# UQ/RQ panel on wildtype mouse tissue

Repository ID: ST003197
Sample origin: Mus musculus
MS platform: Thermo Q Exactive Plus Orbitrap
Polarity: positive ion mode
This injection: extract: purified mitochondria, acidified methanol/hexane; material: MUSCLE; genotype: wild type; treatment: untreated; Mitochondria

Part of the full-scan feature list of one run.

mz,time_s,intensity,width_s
764.647,292,3.0e5,4
769.592,292,2.6e5,4
795.606,292,2.1e5,3
704.643,292,1.5e5,4
752.517,292,1.2e5,7
834.705,292,7.9e4,6
773.441,292,7.4e4,28
811.562,292,7.2e4,4
785.554,292,7.0e4,2
892.685,292,6.3e4,5
730.671,292,5.5e4,4
762.684,292,5.5e4,6
802.427,293,8.8e4,3
801.426,293,7.5e4,2
865.627,293,5.9e4,6
789.615,294,7.0e4,8
602.575,295,2.1e5,4
998.290,296,1.9e5,3
660.615,296,1.8e5,4
686.642,296,6.4e4,4
751.531,296,5.7e4,17
615.574,297,6.0e4,4
804.678,297,5.6e4,3
830.694,297,5.6e4,7
718.667,297,5.5e4,5
750.407,298,3.0e5,4
608.601,298,2.4e5,5
613.540,298,8.3e4,4
680.583,298,6.2e4,4
647.459,298,1.0e5,4
938.799,298,9.4e4,6
912.770,298,8.1e4,5
969.770,298,5.8e4,5
909.714,299,1.2e5,10
917.727,299,8.5e4,3
935.728,299,8.4e4,10
943.747,299,8.3e4,7
730.424,299,5.7e4,9
610.185,300,4.8e6,4
631.114,300,1.7e5,4
686.441,300,1.2e5,5
961.018,300,7.6e4,2
603.524,301,3.8e5,14
642.605,301,7.4e4,4
787.574,301,6.1e4,4
744.597,301,5.9e4,3
771.611,302,2.4e5,5
616.587,302,2.2e5,6
727.577,302,2.1e5,2
761.571,302,6.1e4,6
916.703,302,5.8e4,14
792.676,302,2.7e5,4
740.643,302,2.1e5,5
745.595,302,2.0e5,5
674.631,302,8.2e4,5
820.712,302,6.7e4,2
610.627,303,6.0e5,14
766.656,303,3.2e5,5
638.661,303,2.0e5,15
797.630,303,1.9e5,6
904.765,303,1.2e5,9
883.696,303,8.6e4,14
930.778,303,8.5e4,9
878.748,303,7.7e4,9
810.691,303,7.5e4,3
655.522,303,6.1e4,4
836.711,303,5.8e4,4
931.794,303,5.7e4,9
841.667,303,5.5e4,2
612.612,303,1.4e5,85
884.713,303,6.8e4,12
648.631,304,7.0e5,5
630.619,304,4.7e5,6
670.615,304,9.3e4,4
686.429,305,8.9e4,44
942.729,305,7.4e4,12
968.739,305,9.0e4,7
652.636,306,1.1e5,15
770.655,306,6.1e4,4
622.616,307,2.2e5,6
698.563,307,1.8e5,4
604.607,307,1.3e5,6
928.734,309,8.8e4,3
867.688,310,1.1e5,2
669.540,310,6.9e4,4
869.704,310,5.8e4,6
841.695,310,5.8e4,9
688.646,310,5.8e4,4
880.765,311,7.5e4,12
879.756,311,5.8e4,7
888.771,311,9.8e4,8
853.737,311,7.5e4,7
824.653,312,6.6e4,4
891.693,312,5.8e4,15
825.660,313,6.4e4,5
937.750,314,8.4e4,14
794.698,314,5.9e4,7
911.731,314,1.4e5,12
912.749,314,1.2e5,20
932.799,314,9.2e4,10
949.696,314,6.9e4,11
799.644,314,5.9e4,7
916.736,314,5.6e4,5
906.783,315,1.4e5,9
945.749,315,8.5e4,11
907.800,315,8.0e4,6
917.725,315,6.4e4,2
996.775,315,6.3e4,8
682.486,315,5.9e4,30
970.758,316,1.7e5,7
942.755,316,7.4e4,7
768.677,316,7.4e4,4
773.623,316,6.5e4,7
812.703,316,6.5e4,6
975.711,316,7.9e4,8
943.745,316,6.7e4,7
944.744,317,1.4e5,10
644.616,317,6.0e4,6
636.632,318,1.3e5,7
618.620,318,8.6e4,7
655.602,318,7.9e4,7
633.628,318,7.7e4,7
613.616,318,5.7e4,67
980.279,319,1.6e5,40
909.701,319,6.4e4,8
814.686,319,5.5e4,11
684.204,321,3.1e6,5
705.132,321,1.2e5,4
638.659,322,2.1e5,13
981.280,322,1.5e5,39
897.732,322,8.6e4,14
916.804,322,7.2e4,11
871.724,322,6.4e4,20
923.753,322,6.2e4,2
615.580,323,1.1e6,12
864.771,323,8.7e4,14
866.703,323,8.4e4,7
666.696,323,5.9e4,10
793.613,323,4.1e5,5
794.617,323,3.5e5,4
890.785,323,1.3e5,12
855.750,323,7.5e4,10
726.594,324,1.8e5,4
892.709,324,1.3e5,3
860.741,324,7.1e4,18
771.657,324,6.3e4,7
869.722,324,2.1e5,9
685.426,324,1.7e5,35
886.748,324,1.4e5,7
917.707,324,1.2e5,6
918.728,324,1.2e5,10
843.709,324,8.4e4,9
913.777,324,7.7e4,7
911.710,324,7.6e4,10
647.421,324,6.6e4,4
628.376,325,2.5e5,5
631.548,325,1.4e5,12
914.789,325,1.0e5,12
639.663,325,9.7e4,13
862.755,326,1.2e5,9
697.562,326,6.1e4,5
867.710,327,1.2e5,15
968.777,327,9.0e4,6
880.767,327,7.4e4,5
881.774,327,7.2e4,4
866.724,327,6.4e4,6
836.739,327,5.8e4,10
634.649,327,5.8e4,8
888.771,328,1.3e5,10
885.709,328,9.2e4,6
841.699,328,5.7e4,24
699.597,329,2.5e5,5
977.724,329,1.4e5,8
993.694,329,5.5e4,9
972.772,329,2.3e5,8
650.646,329,1.8e5,7
632.642,329,1.3e5,8
721.582,329,1.0e5,4
918.755,330,2.1e5,6
919.746,330,1.8e5,10
892.734,330,1.6e5,6
897.706,330,7.2e4,2
944.766,330,2.3e5,6
923.716,330,8.4e4,3
949.712,331,8.0e4,5
965.689,331,6.4e4,6
951.721,334,7.2e4,9
833.584,335,2.0e5,4
925.711,335,1.1e5,10
812.656,335,4.3e5,5
795.629,335,3.8e5,5
817.606,335,1.9e5,5
847.669,336,6.2e4,7
874.685,336,5.9e4,6
899.706,337,1.4e5,7
915.661,337,7.8e4,3
894.747,337,3.2e5,21
868.736,337,2.0e5,12
842.718,337,1.2e5,10
873.696,337,9.7e4,12
914.782,341,7.1e4,12
893.711,342,2.0e5,8
871.741,342,1.6e5,9
916.817,342,9.1e4,7
867.705,343,1.0e5,4
892.814,343,6.4e4,14
845.729,343,7.4e4,7
890.792,344,1.1e5,12
647.421,344,1.1e5,4
614.625,344,1.0e5,239
909.688,344,5.6e4,16
692.695,345,8.9e4,6
697.649,345,6.0e4,7
864.775,346,6.8e4,20
913.742,348,7.2e4,9
908.798,348,6.9e4,7
895.747,350,2.2e5,22
946.787,351,3.2e5,6
951.741,351,1.3e5,6
967.710,351,1.3e5,5
899.715,351,1.1e5,13
915.675,351,9.8e4,9
920.771,352,4.7e5,8
925.725,352,2.0e5,8
941.696,352,1.9e5,7
928.731,355,8.7e4,14
849.694,357,1.7e5,7
844.741,358,3.1e5,8
896.767,358,7.1e5,9
870.754,358,5.3e5,10
901.723,358,4.3e5,7
875.708,358,3.0e5,9
818.723,358,1.4e5,6
823.676,358,7.9e4,6
839.644,358,7.0e4,7
917.693,359,3.2e5,7
891.674,359,2.2e5,9
865.659,359,1.4e5,10
685.416,359,1.4e5,21
634.454,361,7.5e4,298
758.223,361,1.8e6,7
779.152,362,7.3e4,7
722.505,366,6.1e4,249
880.719,374,6.2e4,7
685.425,375,9.9e4,6
948.804,377,1.7e5,7
969.727,377,8.7e4,8
666.610,377,6.3e4,19
640.589,378,2.4e5,31
610.583,378,1.1e5,6
953.757,378,9.7e4,7
922.788,379,3.2e5,7
943.715,379,1.8e5,8
927.740,379,2.0e5,7
918.685,379,6.5e4,10
926.817,380,5.9e4,26
610.575,381,1.2e5,14
919.714,383,6.6e5,7
613.616,383,5.7e4,87
898.786,383,7.1e5,9
893.699,383,6.0e5,9
903.741,384,8.7e5,7
868.687,384,1.7e5,8
901.813,385,6.2e4,9
935.687,385,5.8e4,14
846.756,385,4.0e5,9
877.726,386,8.1e5,8
872.772,386,7.5e5,11
851.711,386,3.7e5,8
867.683,387,2.6e5,8
895.705,387,1.8e5,11
825.695,387,1.2e5,9
841.667,387,1.0e5,9
869.691,387,8.1e4,10
820.740,388,1.6e5,8
612.611,391,1.1e5,161
685.415,391,1.0e5,2
668.620,393,3.2e5,45
950.824,393,6.3e4,10
696.651,394,2.0e5,41
638.607,394,1.9e5,46
924.804,395,1.7e5,10
930.750,395,6.0e4,28
946.724,396,5.7e4,20
610.586,398,1.0e5,22
879.628,398,7.1e4,15
907.709,399,6.1e4,8
886.795,400,9.1e4,9
860.774,401,9.8e4,7
891.738,401,5.5e4,7
685.424,401,9.4e4,13
865.727,401,6.6e4,7
881.691,402,5.9e4,4
931.768,412,6.6e4,14
963.715,413,6.5e4,10
905.758,414,8.1e5,8
900.803,414,5.4e5,9
601.529,414,6.7e4,7
921.731,414,5.3e5,7
895.716,415,6.5e5,9
874.787,416,6.4e5,9
879.750,417,9.4e5,8
937.701,417,6.2e4,15
832.242,418,8.9e5,9
853.727,419,4.6e5,9
869.700,419,3.5e5,10
848.772,419,2.8e5,10
827.713,421,1.2e5,7
822.758,421,8.9e4,9
843.687,422,9.2e4,9
666.640,423,1.6e5,39
909.717,431,8.5e4,9
893.742,433,7.1e4,5
888.806,433,6.7e4,8
685.419,435,9.0e4,18
685.429,435,8.2e4,13
867.739,435,5.8e4,9
933.796,449,7.7e4,7
902.820,449,2.8e5,11
949.764,449,8.0e4,7
907.775,450,5.3e5,9
923.749,450,4.5e5,7
881.760,453,5.2e5,10
897.732,453,3.6e5,12
876.804,453,3.0e5,10
878.817,455,6.4e4,15
855.744,458,2.5e5,9
872.721,458,9.9e4,10
850.789,459,1.5e5,10
871.717,460,1.8e5,10
685.424,463,7.7e4,17
696.651,476,6.9e4,32
668.621,476,7.9e4,111
685.430,481,7.6e4,9
685.419,482,6.9e4,1
685.427,486,7.6e4,6
615.573,487,7.5e4,16
615.574,491,7.6e4,7
910.260,493,8.9e4,13
685.420,493,8.3e4,3
615.587,493,6.6e4,1
906.261,495,3.3e5,14
685.429,497,7.1e4,4
685.430,499,7.5e4,2
615.586,499,6.6e4,2
904.839,501,7.6e4,12
615.586,501,6.5e4,2
925.765,501,9.7e4,9
685.419,502,7.7e4,2
909.806,502,8.4e4,8
615.573,502,6.8e4,2
685.430,507,6.9e4,1
615.574,508,7.5e4,5
685.423,509,7.7e4,2
685.425,512,7.7e4,2
685.424,513,7.5e4,5
685.430,519,6.9e4,3
685.430,525,7.0e4,4
685.428,527,6.7e4,2
685.419,528,7.1e4,2
685.430,530,7.2e4,5
610.630,539,5.5e4,3
685.425,540,7.0e4,3
685.422,541,7.1e4,2
685.421,543,7.6e4,3
685.419,548,8.1e4,2
610.631,548,5.5e4,3
685.429,551,7.3e4,6
610.616,553,5.6e4,5
685.418,554,7.1e4,3
685.421,558,7.7e4,3
685.425,564,7.2e4,5
685.433,571,6.6e4,2
685.428,575,7.0e4,9
615.575,580,1.1e5,72
632.777,583,6.4e4,2
631.782,583,6.0e4,2
622.746,583,5.6e4,2
900.747,585,8.4e4,7
759.571,586,8.0e4,10
928.776,586,7.8e4,7
786.603,586,1.0e5,9
788.639,586,7.7e4,6
732.555,586,1.6e5,11
761.588,586,1.1e5,10
736.577,586,5.8e4,13
730.575,586,6.2e4,9
836.541,587,1.1e5,11
605.550,587,7.4e4,15
837.546,587,6.2e4,9
756.553,601,6.0e4,5
764.524,613,2.5e5,38
765.528,614,1.2e5,37
